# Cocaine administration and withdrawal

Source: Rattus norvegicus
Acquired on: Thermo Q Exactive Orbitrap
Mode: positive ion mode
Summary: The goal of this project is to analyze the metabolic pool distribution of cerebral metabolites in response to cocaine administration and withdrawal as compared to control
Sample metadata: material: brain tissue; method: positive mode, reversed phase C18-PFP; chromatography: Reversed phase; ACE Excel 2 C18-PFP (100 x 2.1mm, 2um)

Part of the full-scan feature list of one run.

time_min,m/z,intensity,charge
5.41,167.1,8.9e4,-
5.41,640.3,8.6e4,-
5.41,665.5,6.9e4,-
5.41,714.3,5.3e4,-
5.41,679.5,4.4e4,-
5.41,680.2,4.4e4,1
5.41,684.5,4.1e4,1
5.41,715.4,4.1e4,-
5.41,719.5,3.9e4,1
5.41,766.4,3.4e4,1
5.41,723.6,3.0e4,1
5.41,416.3,2.8e4,-
5.42,678.5,4.3e4,-
5.42,596.5,3.2e4,-
5.43,544.4,8.0e4,1
5.43,590.4,7.4e4,1
5.43,634.3,7.3e4,1
5.43,415.4,5.2e4,-
5.43,498.4,4.7e4,1
5.43,410.3,4.4e4,-
5.43,459.4,4.1e4,1
5.43,586.5,3.7e4,1
5.43,508.4,3.6e4,-
5.43,223.2,3.1e4,-
5.43,499.3,2.8e4,-
5.43,502.3,1.0e5,-
5.43,546.4,8.6e4,1
5.43,463.4,6.7e4,-
5.43,458.3,6.5e4,-
5.43,503.4,6.0e4,-
5.43,639.6,5.7e4,-
5.43,414.3,5.3e4,-
5.43,595.4,5.0e4,-
5.43,896.5,3.8e4,1
5.43,278.2,3.6e4,-
5.43,557.6,3.3e4,-
5.43,552.5,3.3e4,-
5.43,727.5,3.0e4,-
5.44,520.4,1.2e5,-
5.44,288.6,6.0e4,-
5.44,551.4,5.4e4,-
5.44,663.4,4.3e4,-
5.44,515.8,3.4e4,-
5.45,399.4,1.0e5,1
5.45,605.7,9.0e4,-
5.45,606.6,5.9e4,-
5.45,511.6,4.9e4,-
5.45,500.4,4.3e4,-
5.45,543.3,3.6e4,-
5.45,291.2,3.1e4,-
5.45,264.4,1.1e5,-
5.45,606.2,9.0e4,-
5.45,593.6,4.6e4,-
5.45,575.6,3.5e4,-
5.45,543.6,3.4e4,-
5.45,620.3,3.2e4,-
5.46,280.1,1.1e5,-
5.46,272.4,1.1e5,-
5.46,569.2,7.2e4,1
5.46,607.4,6.1e4,-
5.46,566.2,5.9e4,1
5.46,536.2,5.4e4,1
5.46,265.2,5.2e4,-
5.46,290.1,4.3e4,-
5.46,469.5,3.8e4,-
5.46,573.4,3.4e4,-
5.46,613.7,3.3e4,-
5.47,594.3,7.7e4,-
5.47,622.1,3.3e4,-
5.47,487.6,2.9e4,-
5.47,375.4,8.9e4,-
5.48,438.4,2.9e4,-
5.48,262.5,2.8e4,-
5.48,518.3,2.8e4,-
5.49,311.3,2.9e4,-
5.50,351.4,7.5e4,1
5.51,642.2,9.1e4,-
5.51,345.5,5.6e4,-
5.51,330.1,5.0e4,-
5.51,200.2,4.9e4,-
5.51,420.2,4.4e4,-
5.51,718.4,4.0e4,-
5.51,329.3,3.8e4,-
5.51,425.4,3.7e4,-
5.51,429.3,3.2e4,-
5.51,193.1,2.9e4,-
5.52,496.4,9.9e4,1
5.52,332.1,8.7e4,-
5.52,420.0,4.4e4,-
5.52,292.2,3.2e4,-
5.52,129.2,2.8e4,-
5.52,454.2,2.8e4,-
5.52,336.3,2.9e4,-
5.52,468.3,2.9e4,-
5.53,315.1,6.4e4,-
5.53,638.7,3.6e4,-
5.53,380.2,3.5e4,-
5.54,308.5,1.1e5,-
5.54,317.4,1.1e5,-
5.54,316.2,9.1e4,-
5.54,680.3,5.5e4,1
5.54,443.5,3.6e4,-
5.54,645.4,3.3e4,-
5.54,270.4,2.9e4,-
5.54,300.4,8.9e4,-
5.54,502.4,8.7e4,-
5.54,303.3,6.2e4,-
5.54,318.4,5.5e4,-
5.54,326.3,5.0e4,-
5.54,679.2,5.0e4,-
5.54,639.5,4.4e4,-
5.54,638.1,4.3e4,-
5.54,662.4,3.3e4,-
5.54,689.3,3.3e4,-
5.54,693.2,3.2e4,-
5.54,692.2,3.0e4,-
5.55,359.3,4.5e4,-
5.55,615.6,3.7e4,-
5.56,355.3,7.3e4,-
5.56,730.5,3.4e4,-
5.57,640.0,9.2e4,1
5.57,422.2,7.4e4,-
5.57,301.3,6.7e4,-
5.57,333.2,5.1e4,-
5.57,423.3,4.2e4,-
5.57,613.3,4.1e4,-
5.57,297.3,3.8e4,-
5.57,835.7,3.1e4,-
5.57,296.2,8.9e4,-
5.57,96.2,8.4e4,-
5.57,427.4,7.1e4,1
5.57,335.3,5.9e4,-
5.57,607.5,4.9e4,-
5.57,279.2,3.3e4,-
5.58,690.1,7.4e4,-
5.58,501.3,2.8e4,-
5.59,191.2,9.0e4,-
5.59,160.4,6.4e4,-
5.59,283.2,3.2e4,-
5.59,274.3,3.1e4,-
5.59,171.2,2.9e4,-
5.60,256.5,7.7e4,-
5.60,398.2,6.0e4,1
5.60,457.4,2.9e4,-
5.61,847.5,6.2e4,-
5.61,896.5,4.8e4,-
5.62,346.2,6.3e4,-
5.62,881.9,3.2e4,-
5.62,723.7,3.1e4,-
5.62,548.4,2.8e4,-
5.62,689.9,8.3e4,-
5.62,345.0,8.2e4,-
5.62,342.3,6.4e4,-
5.62,351.4,5.8e4,-
5.62,336.5,5.6e4,-
5.62,565.2,5.6e4,-
5.62,567.3,5.3e4,-
5.62,648.6,5.3e4,-
5.62,566.3,5.1e4,-
5.62,553.2,5.0e4,-
5.62,325.2,4.6e4,-
5.62,538.3,4.2e4,-
5.62,562.6,4.0e4,-
5.62,449.6,3.8e4,-
5.62,539.3,3.7e4,-
5.62,906.0,3.2e4,1
5.62,547.4,3.2e4,-
5.62,621.0,3.2e4,-
5.63,343.0,1.2e5,-
5.63,563.4,4.9e4,-
5.63,282.5,4.8e4,-
5.63,352.4,4.1e4,-
5.63,713.3,4.1e4,-
5.63,341.2,3.9e4,-
5.63,479.1,3.8e4,-
5.63,708.1,3.7e4,-
5.63,904.8,3.3e4,-
5.63,687.5,2.8e4,-
5.64,691.1,6.7e4,-
5.64,354.4,5.9e4,-
5.64,344.2,5.5e4,-
5.64,368.8,5.4e4,-
5.64,331.3,4.4e4,-
5.64,356.2,3.4e4,-
5.64,647.6,3.3e4,-
5.64,717.4,3.2e4,-
5.64,707.3,2.9e4,-
5.64,629.5,2.8e4,-
5.65,327.3,1.1e5,1
5.65,322.2,1.0e5,1
5.65,347.3,4.8e4,-
5.65,305.4,4.2e4,-
5.65,363.2,3.6e4,-
5.65,879.7,3.4e4,-
5.65,682.4,3.4e4,1
5.65,373.2,3.0e4,-
5.65,432.2,2.9e4,-
5.65,652.3,2.8e4,-
5.65,361.3,5.7e4,-
5.65,708.5,5.5e4,-
5.65,360.3,4.1e4,-
5.65,288.8,3.7e4,-
5.65,614.3,3.6e4,-
5.65,744.4,3.2e4,-
5.65,751.4,3.1e4,1
5.66,897.5,4.7e4,-
5.66,593.6,4.0e4,-
5.66,664.5,2.8e4,-
5.67,690.1,7.6e4,-
5.67,591.4,5.4e4,-
5.67,642.7,3.6e4,-
5.67,521.6,3.3e4,-
5.67,890.6,2.8e4,-
5.67,357.3,8.5e4,-
5.67,96.2,7.3e4,-
5.67,735.5,6.6e4,-
5.68,871.8,7.9e4,-
5.68,616.4,5.5e4,-
5.68,339.3,5.2e4,-
5.68,613.5,4.8e4,-
5.68,366.3,4.3e4,-
5.68,617.6,3.7e4,-
5.68,614.5,3.5e4,-
5.68,689.5,3.5e4,-
5.68,695.5,3.4e4,-
5.68,367.3,3.4e4,-
5.68,283.0,3.2e4,-
5.68,716.3,2.9e4,-
5.68,524.4,2.8e4,-
5.69,337.2,1.2e5,1
5.69,303.3,5.3e4,-
5.69,298.3,5.2e4,-
5.69,615.4,4.7e4,-
5.69,604.4,3.2e4,-
5.69,387.3,3.1e4,-
5.69,365.3,2.9e4,-
5.69,927.8,2.9e4,-
5.69,848.5,2.9e4,1
5.69,654.2,2.9e4,1
5.69,808.6,2.8e4,-
5.69,851.6,2.8e4,-
5.69,453.3,2.7e4,-
5.70,490.4,3.3e4,-
5.70,921.8,2.8e4,-
5.70,593.3,3.4e4,-
5.73,721.2,1.1e5,1
5.73,380.7,1.0e5,-
5.73,361.2,6.3e4,-
5.73,308.2,4.5e4,-
5.73,381.4,4.5e4,-
5.73,383.4,3.0e4,-
5.73,390.2,2.9e4,-
5.74,440.2,3.0e4,-
5.75,167.1,1.1e5,-
5.75,608.4,1.1e5,-
5.75,300.2,1.0e5,-
5.75,315.2,7.4e4,-
5.75,104.3,5.6e4,-
5.75,103.3,4.3e4,-
5.75,324.2,3.7e4,-
5.75,363.3,3.5e4,-
5.75,330.1,3.3e4,-
5.75,305.3,3.3e4,-
5.75,268.8,3.1e4,-
5.75,314.3,3.1e4,-
5.75,388.2,3.0e4,-
5.75,329.3,2.9e4,-
5.75,288.9,2.8e4,-
5.77,332.1,4.0e4,-
5.80,599.6,6.3e4,1
5.80,408.4,5.0e4,-
5.80,631.9,4.5e4,-
5.80,898.5,3.8e4,1
5.80,697.5,3.7e4,-
5.80,405.5,3.6e4,-
5.80,637.8,3.1e4,-
5.80,466.1,3.0e4,-
5.81,922.4,1.1e5,1
5.81,846.5,1.0e5,-
5.81,855.8,5.2e4,-
5.81,374.9,5.2e4,-
5.81,633.4,4.5e4,1
5.81,660.5,3.6e4,1
5.81,284.4,3.5e4,-
5.81,374.1,3.4e4,-
5.82,416.3,4.1e4,-
5.82,815.7,4.0e4,1
5.82,416.8,3.9e4,-
5.82,598.8,3.8e4,-
5.82,449.6,2.8e4,-
5.83,593.4,4.3e4,-
5.83,590.9,4.2e4,-
5.83,669.4,3.0e4,-
5.83,639.7,3.4e4,-
5.84,371.2,1.2e5,-
5.84,372.9,7.0e4,-
5.84,609.4,6.7e4,-
5.84,619.3,4.5e4,1
5.84,875.6,3.9e4,1
5.84,643.3,3.9e4,1
5.84,603.4,3.6e4,-
5.84,407.4,3.6e4,-
5.84,660.1,3.4e4,-
5.84,703.4,3.3e4,1
5.84,592.4,3.3e4,-
5.84,697.8,3.3e4,-
5.84,478.7,2.8e4,-
5.85,877.7,1.0e5,1
5.85,413.3,9.4e4,-
5.85,370.4,9.2e4,-
5.85,621.3,6.5e4,1
5.85,368.7,6.5e4,-
5.85,855.6,4.9e4,1
5.85,401.2,4.4e4,-
5.85,902.0,4.3e4,-
5.85,623.3,3.9e4,-
5.85,905.7,3.6e4,-
5.85,845.8,3.4e4,-
5.85,624.3,3.3e4,-
5.85,881.8,3.1e4,-
5.85,643.0,3.0e4,-
5.85,695.5,2.9e4,-
5.85,887.2,2.8e4,-
5.85,610.3,9.8e4,-
5.85,393.4,7.5e4,-
5.85,283.1,3.9e4,-
5.85,399.2,3.4e4,-
5.85,617.7,3.3e4,-
5.85,972.3,2.8e4,-
5.86,665.5,1.1e5,-
5.86,387.5,8.0e4,-
5.86,375.5,6.8e4,-
5.86,737.6,3.5e4,-
5.86,492.6,3.1e4,-
5.90,164.3,3.7e4,-
5.91,882.2,4.3e4,-
5.92,882.6,5.4e4,-
5.92,452.8,5.4e4,-
5.92,455.9,3.4e4,-
5.92,727.4,3.0e4,-
5.93,511.1,4.0e4,-
5.93,865.0,3.6e4,-
5.93,497.3,3.3e4,-
5.94,438.6,1.1e5,-
5.94,934.8,4.6e4,-
5.94,459.2,3.8e4,1
5.94,687.3,3.8e4,-
5.94,160.4,3.7e4,-
5.94,509.5,3.7e4,-
5.94,881.8,3.6e4,-
5.94,892.0,3.5e4,-
5.94,795.3,3.5e4,1
5.94,825.0,3.4e4,-
5.94,511.4,3.3e4,-
5.94,605.4,3.1e4,-
5.94,816.4,3.0e4,-
5.94,946.0,2.8e4,1
5.94,484.1,2.8e4,-
5.94,802.1,1.1e5,-
5.94,265.0,1.1e5,1
5.94,153.2,7.9e4,-
5.94,818.9,7.2e4,1
5.94,611.7,6.6e4,-
5.94,800.2,3.5e4,-
5.94,799.6,3.0e4,-
5.95,409.4,9.2e4,-
5.95,408.9,7.7e4,-
5.95,888.7,3.9e4,1
5.95,494.5,3.8e4,-
5.95,618.7,3.8e4,-
5.95,799.1,3.6e4,-
5.95,817.4,3.2e4,-
5.95,801.0,3.1e4,-
5.95,421.5,3.1e4,-
5.96,439.5,1.1e5,-
5.96,96.3,1.0e5,-
5.96,453.3,1.0e5,-
5.96,528.5,8.2e4,1
5.96,625.0,5.7e4,-
5.96,604.7,4.9e4,-
5.96,510.3,4.6e4,-
5.96,483.5,3.7e4,-
5.96,437.9,3.6e4,-
5.96,526.1,3.2e4,-
5.96,857.7,3.2e4,-
5.96,893.3,3.0e4,-
5.96,468.0,2.8e4,-
5.97,624.5,9.7e4,-
5.97,440.1,7.2e4,-
5.97,426.2,6.7e4,-
5.97,427.2,4.9e4,-
5.97,497.6,3.8e4,-
5.97,485.2,3.3e4,-
5.98,503.3,8.5e4,1
5.98,507.2,6.6e4,1
5.98,522.3,5.2e4,-
5.98,505.2,4.4e4,-
5.98,530.3,3.2e4,-
5.99,641.8,4.6e4,-
6.00,174.3,8.2e4,-
